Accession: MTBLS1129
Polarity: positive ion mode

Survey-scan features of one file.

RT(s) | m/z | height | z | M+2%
127 | 181.071 | 6.3e3 | - | -
127 | 195.121 | 1.3e4 | - | -
127 | 233.077 | 1.0e4 | - | -
127 | 344.603 | 8.9e3 | - | -
127 | 242.097 | 5.9e3 | - | -
127 | 448.234 | 5.2e3 | - | -
127 | 117.039 | 4.8e3 | - | -
127 | 433.227 | 4.7e3 | 2 | -
127 | 367.702 | 6.0e3 | - | -
127 | 202.012 | 5.1e3 | - | -
128 | 215.092 | 6.1e3 | - | -
128 | 455.222 | 5.3e3 | - | -
128 | 489.939 | 4.9e3 | - | -
128 | 367.954 | 4.6e3 | - | -
128 | 334.110 | 5.4e3 | - | -
128 | 252.071 | 8.5e3 | - | -
129 | 406.200 | 1.2e4 | 2 | -
129 | 345.191 | 6.5e3 | 2 | -
129 | 461.246 | 6.3e3 | 1 | -
129 | 327.163 | 5.7e3 | - | -
129 | 409.169 | 5.5e3 | - | -
129 | 247.128 | 2.7e4 | - | -
129 | 407.215 | 2.5e4 | 2 | -
129 | 360.500 | 2.3e4 | 3 | -
129 | 344.685 | 2.1e4 | - | -
129 | 540.241 | 1.1e4 | 2 | -
129 | 488.285 | 5.9e3 | - | -
129 | 373.148 | 5.3e3 | 3 | -
129 | 532.257 | 4.5e3 | - | -
129 | 201.122 | 9.7e3 | - | -
129 | 533.254 | 5.3e3 | - | -
130 | 263.158 | 8.3e3 | - | -
130 | 352.678 | 5.5e3 | - | -
130 | 297.091 | 8.4e3 | - | -
130 | 70.012 | 6.9e3 | - | -
130 | 506.460 | 1.4e4 | - | -
130 | 506.663 | 1.1e4 | - | -
130 | 279.092 | 1.0e4 | - | -
130 | 236.070 | 7.4e3 | - | -
130 | 390.200 | 5.9e3 | - | -
130 | 422.218 | 5.9e3 | 3 | -
131 | 218.151 | 7.1e3 | 1 | -
131 | 632.825 | 6.9e3 | - | -
131 | 272.166 | 6.0e3 | - | -
131 | 243.133 | 5.9e3 | - | -
131 | 506.864 | 5.8e3 | - | -
131 | 632.574 | 5.1e3 | 2 | -
131 | 159.968 | 4.7e3 | - | -
131 | 408.881 | 7.6e3 | 3 | -
132 | 355.675 | 7.3e3 | - | -
132 | 232.930 | 6.2e3 | - | -
132 | 207.109 | 1.7e4 | 1 | -
132 | 384.555 | 8.3e3 | 3 | -
132 | 284.171 | 6.1e3 | - | -
132 | 255.942 | 1.2e4 | - | -
132 | 236.995 | 5.3e3 | - | -
132 | 176.554 | 4.7e3 | - | -
132 | 516.762 | 2.0e4 | - | -
132 | 139.017 | 9.8e3 | - | -
132 | 357.492 | 5.5e3 | - | -
132 | 129.979 | 4.6e3 | - | -
133 | 543.277 | 1.0e4 | 1 | -
133 | 408.932 | 6.9e3 | - | -
133 | 409.187 | 5.0e3 | - | -
133 | 334.160 | 2.8e4 | 1 | -
133 | 402.189 | 2.3e4 | 2 | -
133 | 403.561 | 9.1e3 | 3 | -
133 | 349.208 | 4.7e3 | - | -
133 | 373.197 | 2.6e4 | 2 | -
133 | 446.261 | 2.3e4 | 1 | -
133 | 593.328 | 2.3e4 | 1 | -
133 | 316.143 | 1.9e4 | 2 | -
134 | 729.412 | 2.8e4 | 1 | -
134 | 356.209 | 1.3e4 | 2 | -
134 | 392.172 | 8.9e3 | 2 | -
134 | 413.200 | 6.7e3 | - | -
134 | 185.163 | 4.7e3 | - | -
134 | 630.343 | 1.8e4 | 1 | 7
134 | 256.462 | 1.7e4 | - | -
134 | 384.684 | 1.3e4 | 2 | -
134 | 213.158 | 9.5e3 | - | -
134 | 472.756 | 9.0e3 | 2 | -
134 | 270.191 | 8.1e3 | - | -
134 | 430.228 | 6.9e3 | - | -
134 | 600.798 | 1.1e4 | - | -
134 | 600.547 | 8.0e3 | - | -
134 | 485.357 | 6.5e3 | - | -
134 | 404.936 | 5.6e3 | - | -
134 | 530.737 | 4.8e3 | - | -
135 | 621.761 | 1.5e4 | 2 | -
135 | 606.319 | 9.6e3 | 2 | -
135 | 610.772 | 7.0e3 | 2 | -
135 | 588.787 | 6.8e3 | 2 | -
135 | 546.788 | 6.2e3 | - | -
135 | 601.057 | 6.0e3 | - | -
135 | 236.999 | 4.8e3 | - | -
135 | 426.708 | 4.7e3 | 2 | -
135 | 255.945 | 1.1e4 | - | -
135 | 420.256 | 1.1e4 | - | -
135 | 606.312 | 9.0e3 | 1 | -
135 | 404.548 | 5.2e3 | - | -
135 | 239.966 | 6.8e3 | - | -
135 | 218.151 | 6.2e3 | - | -
135 | 257.975 | 6.2e3 | - | -
135 | 532.285 | 5.1e3 | 1 | -
135 | 390.210 | 4.8e3 | - | -
135 | 515.785 | 4.5e3 | - | -
136 | 391.227 | 3.2e4 | 1 | -
136 | 229.155 | 1.2e4 | - | -
136 | 165.045 | 7.4e3 | - | -
136 | 391.898 | 6.8e3 | 3 | -
136 | 586.335 | 6.2e3 | 2 | -
136 | 466.220 | 6.1e3 | 2 | -
136 | 364.718 | 4.6e3 | - | -
136 | 368.218 | 6.5e3 | - | -
136 | 330.825 | 1.0e4 | - | -
136 | 312.173 | 9.5e3 | 3 | -
136 | 495.735 | 8.0e3 | 2 | -
136 | 451.268 | 5.2e3 | - | -
136 | 303.500 | 4.6e3 | - | -
137 | 462.226 | 7.1e3 | - | -
137 | 232.927 | 6.4e3 | - | -
137 | 502.252 | 5.7e3 | - | -
137 | 373.721 | 5.3e3 | 2 | -
137 | 272.933 | 7.1e3 | - | -
137 | 218.148 | 6.9e3 | - | -
137 | 291.102 | 6.8e3 | - | -
137 | 340.683 | 1.9e4 | 2 | -
137 | 446.263 | 1.3e4 | - | -
137 | 366.188 | 1.1e4 | - | -
137 | 557.785 | 6.3e3 | 2 | -
137 | 359.656 | 6.1e3 | - | -
138 | 298.096 | 2.9e4 | 1 | -
138 | 239.149 | 1.3e4 | - | -
138 | 136.061 | 1.0e4 | - | -
138 | 320.079 | 4.8e3 | - | -
138 | 364.957 | 4.8e3 | - | -
138 | 345.150 | 7.6e3 | - | -
138 | 142.976 | 2.8e4 | - | -
138 | 546.782 | 5.5e3 | - | -
138 | 347.689 | 5.0e3 | - | -
139 | 641.836 | 2.0e4 | 2 | -
139 | 566.256 | 1.8e4 | 2 | -
139 | 428.225 | 1.6e4 | 3 | -
139 | 375.185 | 1.4e4 | - | -
139 | 440.875 | 1.0e4 | 3 | -
139 | 390.489 | 5.2e3 | 3 | -
139 | 346.860 | 8.4e3 | - | -
139 | 538.289 | 5.2e3 | - | -
139 | 348.176 | 1.4e4 | - | -
139 | 448.238 | 8.1e3 | - | -
139 | 629.360 | 7.4e3 | - | -
139 | 401.247 | 5.9e3 | 3 | -
139 | 615.127 | 4.9e3 | - | -
139 | 651.343 | 4.7e3 | - | -
140 | 346.221 | 1.6e4 | - | -
140 | 447.992 | 9.3e3 | - | -
140 | 596.983 | 7.9e3 | 3 | -
140 | 615.327 | 6.2e3 | - | -
140 | 273.071 | 5.2e3 | - | -
140 | 448.488 | 4.5e3 | - | -
140 | 243.181 | 3.5e4 | 2 | -
140 | 289.049 | 3.2e4 | - | -
140 | 227.078 | 3.1e4 | - | -
140 | 142.065 | 3.0e4 | - | -
140 | 447.134 | 1.5e4 | - | -
140 | 160.075 | 1.3e4 | - | -
140 | 306.039 | 1.3e4 | - | -
140 | 91.053 | 7.4e3 | - | -
140 | 435.239 | 6.7e3 | 2 | -
140 | 302.083 | 5.5e3 | - | -
140 | 276.177 | 4.6e3 | - | -
140 | 130.064 | 2.6e4 | - | -
140 | 243.044 | 1.7e4 | - | -
140 | 622.323 | 1.2e4 | - | -
140 | 622.078 | 1.0e4 | 2 | -
140 | 373.000 | 8.9e3 | - | -
140 | 498.066 | 8.2e3 | - | -
140 | 341.011 | 6.1e3 | - | -
140 | 497.862 | 5.6e3 | - | -
140 | 290.056 | 5.4e3 | - | -
141 | 148.074 | 8.0e3 | - | -
141 | 498.059 | 7.2e3 | - | -
141 | 329.194 | 5.4e3 | 3 | -
141 | 497.868 | 5.1e3 | - | -
141 | 498.262 | 4.9e3 | - | -
141 | 590.311 | 1.9e4 | - | -
141 | 566.890 | 1.6e4 | - | -
141 | 590.061 | 1.3e4 | 2 | -
141 | 416.247 | 1.1e4 | 2 | -
141 | 472.454 | 7.4e3 | - | -
141 | 654.345 | 6.8e3 | - | -
141 | 366.187 | 6.3e3 | 3 | -
141 | 472.652 | 5.6e3 | - | -
141 | 439.578 | 5.0e3 | - | -
142 | 708.361 | 2.2e4 | 2 | -
142 | 566.899 | 1.7e4 | - | -
142 | 708.110 | 1.6e4 | 2 | -
142 | 567.093 | 1.4e4 | - | -
142 | 566.689 | 1.2e4 | - | -
142 | 567.287 | 8.4e3 | - | -
142 | 472.447 | 7.6e3 | - | -
142 | 472.251 | 7.2e3 | - | -
142 | 529.276 | 6.7e3 | 2 | -
142 | 590.812 | 6.2e3 | - | -
142 | 717.845 | 5.9e3 | - | -
142 | 574.685 | 5.8e3 | - | -
142 | 594.811 | 5.8e3 | 2 | -
142 | 654.085 | 5.4e3 | 2 | -
142 | 523.678 | 5.2e3 | - | -
142 | 350.179 | 5.2e3 | - | -
142 | 547.636 | 4.5e3 | 3 | -
142 | 574.482 | 7.2e3 | - | -
142 | 529.030 | 5.8e3 | 2 | -
142 | 574.281 | 5.1e3 | - | -
142 | 386.627 | 1.3e4 | 2 | -
142 | 734.303 | 1.2e4 | - | -
142 | 512.278 | 1.0e4 | 2 | -
143 | 335.853 | 9.1e3 | 3 | -
143 | 441.333 | 8.3e3 | 1 | -
143 | 114.091 | 2.2e4 | - | -
143 | 577.262 | 7.9e3 | - | -
143 | 221.169 | 6.4e3 | - | -
143 | 126.990 | 5.2e3 | - | -
143 | 682.378 | 9.9e3 | - | -
143 | 281.110 | 8.3e3 | - | -
143 | 546.937 | 7.4e3 | - | -
143 | 410.456 | 6.4e3 | - | -
143 | 547.279 | 6.0e3 | - | -
143 | 371.629 | 5.4e3 | - | -
143 | 435.233 | 5.2e3 | - | -
143 | 435.486 | 4.8e3 | - | -
143 | 410.711 | 4.8e3 | - | -
143 | 396.962 | 4.6e3 | - | -
143 | 400.968 | 2.7e4 | 2 | -
143 | 401.222 | 2.5e4 | - | -
143 | 490.268 | 6.6e3 | - | -
143 | 490.613 | 6.1e3 | - | -
143 | 509.605 | 4.9e3 | 3 | -
143 | 800.926 | 4.6e3 | 2 | -
144 | 525.622 | 5.1e3 | - | -
144 | 449.691 | 4.8e3 | - | -
144 | 561.541 | 4.6e3 | - | -
144 | 437.259 | 3.5e4 | 2 | -
144 | 573.307 | 1.6e4 | - | -
144 | 692.049 | 7.9e3 | 3 | -
144 | 459.246 | 5.4e3 | - | -
144 | 448.252 | 5.1e3 | - | -
144 | 419.897 | 4.8e3 | 3 | -
144 | 255.942 | 1.2e4 | - | -
144 | 472.926 | 1.0e4 | 3 | -
144 | 346.220 | 9.1e3 | 1 | -
144 | 521.285 | 8.1e3 | 2 | -
144 | 218.151 | 6.6e3 | - | -
144 | 118.122 | 6.3e3 | - | -
144 | 597.312 | 6.2e3 | 3 | -
144 | 276.177 | 5.7e3 | - | -
144 | 448.749 | 5.4e3 | - | -
144 | 618.816 | 4.9e3 | 2 | -
144 | 561.282 | 4.9e3 | 1 | -
145 | 321.622 | 4.9e3 | 2 | -
145 | 443.233 | 2.4e4 | - | -
145 | 261.143 | 2.2e4 | - | -
145 | 329.693 | 1.4e4 | 2 | -
145 | 341.657 | 9.5e3 | - | -
145 | 437.900 | 6.3e3 | - | -
145 | 655.849 | 6.2e3 | 2 | -
145 | 596.324 | 4.6e3 | 2 | -
145 | 443.225 | 2.3e4 | - | -
145 | 457.223 | 1.4e4 | 2 | -
145 | 663.336 | 1.1e4 | 2 | -
145 | 455.209 | 1.0e4 | 3 | -
145 | 362.192 | 8.7e3 | - | -
145 | 437.573 | 8.6e3 | 3 | -
145 | 676.336 | 6.5e3 | 2 | -
145 | 450.211 | 6.0e3 | - | -
145 | 547.620 | 5.8e3 | 3 | -
145 | 339.165 | 5.8e3 | - | -
145 | 476.710 | 5.0e3 | - | -
145 | 390.189 | 4.9e3 | - | -
146 | 558.288 | 6.1e3 | - | -
146 | 676.090 | 5.1e3 | 2 | -
146 | 160.076 | 3.3e4 | - | -
146 | 464.571 | 2.8e4 | 3 | -
146 | 475.920 | 2.2e4 | 3 | -
146 | 505.276 | 1.5e4 | 3 | -
146 | 178.086 | 1.5e4 | - | -
146 | 549.755 | 8.6e3 | 2 | -
146 | 366.837 | 7.6e3 | - | -
146 | 696.346 | 7.3e3 | 2 | -
146 | 713.374 | 5.0e3 | - | -
146 | 283.175 | 2.4e4 | - | -
146 | 262.037 | 5.9e3 | - | -
146 | 530.288 | 4.9e3 | 3 | -
147 | 381.610 | 1.6e4 | - | -
147 | 513.265 | 1.5e4 | - | -
147 | 354.647 | 8.1e3 | 2 | -
147 | 373.623 | 8.0e3 | - | -
147 | 341.632 | 7.2e3 | - | -
147 | 174.054 | 6.5e3 | - | -
147 | 504.939 | 9.9e3 | - | -
147 | 155.153 | 8.1e3 | - | -
147 | 316.207 | 6.2e3 | 1 | -
147 | 272.933 | 7.3e3 | - | -
148 | 651.806 | 2.0e4 | 2 | -
148 | 447.526 | 1.4e4 | 3 | -
148 | 417.750 | 6.3e3 | - | -
148 | 335.897 | 5.5e3 | - | -
148 | 437.727 | 4.6e3 | 2 | -
148 | 434.873 | 2.7e4 | 3 | -
148 | 353.905 | 6.2e3 | - | -
148 | 483.848 | 4.5e3 | 3 | -
149 | 461.251 | 3.4e4 | 3 | -
149 | 471.210 | 2.2e4 | - | -
149 | 691.369 | 1.9e4 | 2 | -
149 | 687.822 | 1.7e4 | 1 | -
149 | 471.538 | 1.7e4 | - | -
149 | 459.219 | 1.7e4 | - | -
149 | 353.656 | 1.1e4 | 2 | -
149 | 473.898 | 1.1e4 | 3 | -
149 | 454.725 | 9.8e3 | 2 | -
149 | 646.844 | 7.9e3 | 2 | -
149 | 471.869 | 6.9e3 | 3 | -
149 | 596.322 | 6.6e3 | 2 | -
149 | 706.301 | 6.1e3 | 2 | -
149 | 470.721 | 6.1e3 | - | -
149 | 236.999 | 5.8e3 | - | -
149 | 466.209 | 5.5e3 | - | -
149 | 430.887 | 5.3e3 | - | -
149 | 443.688 | 5.3e3 | - | -
149 | 617.319 | 5.3e3 | - | -
149 | 459.560 | 5.2e3 | - | -
149 | 355.930 | 4.8e3 | - | -
149 | 301.119 | 1.2e4 | - | -
149 | 425.231 | 5.6e3 | 3 | -
149 | 384.772 | 6.7e3 | - | -
149 | 218.974 | 4.9e3 | - | -
149 | 534.742 | 4.8e3 | 2 | -
149 | 490.213 | 1.6e4 | 3 | -
149 | 771.867 | 9.9e3 | 2 | -
149 | 490.874 | 5.2e3 | - | -
149 | 407.154 | 5.1e3 | - | -
149 | 481.246 | 5.0e3 | 2 | -
150 | 760.880 | 3.6e4 | 2 | -
150 | 174.021 | 2.3e4 | - | -
150 | 128.018 | 1.7e4 | - | -
150 | 779.854 | 1.7e4 | 2 | -
150 | 532.888 | 9.6e3 | 3 | -
150 | 507.593 | 7.1e3 | 3 | -
150 | 522.288 | 5.6e3 | - | -
150 | 515.589 | 7.1e3 | - | -
150 | 399.920 | 6.5e3 | - | -
150 | 400.172 | 5.3e3 | - | -
150 | 465.233 | 2.3e4 | - | -
150 | 352.218 | 1.2e4 | - | -
150 | 451.751 | 9.5e3 | - | -
150 | 344.181 | 6.8e3 | - | -
151 | 218.148 | 5.9e3 | - | -
151 | 455.733 | 5.8e3 | - | -
151 | 316.051 | 2.9e4 | - | -
151 | 198.939 | 1.9e4 | - | -
151 | 429.251 | 1.2e4 | - | -
151 | 231.907 | 1.1e4 | - | -
151 | 120.079 | 1.1e4 | - | -
151 | 151.034 | 1.0e4 | - | -
151 | 101.949 | 9.3e3 | - | -
151 | 229.143 | 5.2e3 | - | -
151 | 585.372 | 1.5e4 | 1 | -
151 | 255.945 | 1.4e4 | - | -
151 | 293.192 | 5.8e3 | - | -
151 | 597.307 | 4.8e3 | - | -
151 | 392.231 | 4.7e3 | - | -
152 | 402.411 | 1.6e4 | - | -
152 | 488.286 | 1.3e4 | - | -
152 | 617.328 | 1.2e4 | - | -
152 | 383.187 | 1.1e4 | - | -
152 | 803.317 | 9.5e3 | 2 | -
152 | 118.064 | 6.8e3 | - | -
152 | 517.908 | 2.7e4 | 3 | -
152 | 535.882 | 2.3e4 | 3 | -
152 | 784.341 | 2.3e4 | 2 | -
152 | 402.165 | 1.9e4 | - | -
152 | 146.059 | 1.5e4 | - | -
152 | 776.357 | 1.5e4 | 2 | -
152 | 388.933 | 1.3e4 | - | -
152 | 524.234 | 1.2e4 | - | -
152 | 530.556 | 1.2e4 | 3 | -
152 | 393.432 | 1.2e4 | - | -
152 | 388.688 | 1.1e4 | - | -
152 | 761.306 | 1.0e4 | 1 | -
152 | 389.181 | 9.6e3 | - | -
152 | 417.246 | 8.2e3 | - | -
152 | 548.526 | 7.6e3 | - | -
152 | 528.557 | 6.8e3 | 3 | -
152 | 517.768 | 6.4e3 | - | -
152 | 192.065 | 6.1e3 | - | -
152 | 504.583 | 5.5e3 | 3 | -
152 | 842.373 | 5.5e3 | - | -
152 | 398.170 | 5.3e3 | - | -
152 | 543.204 | 5.1e3 | - | -
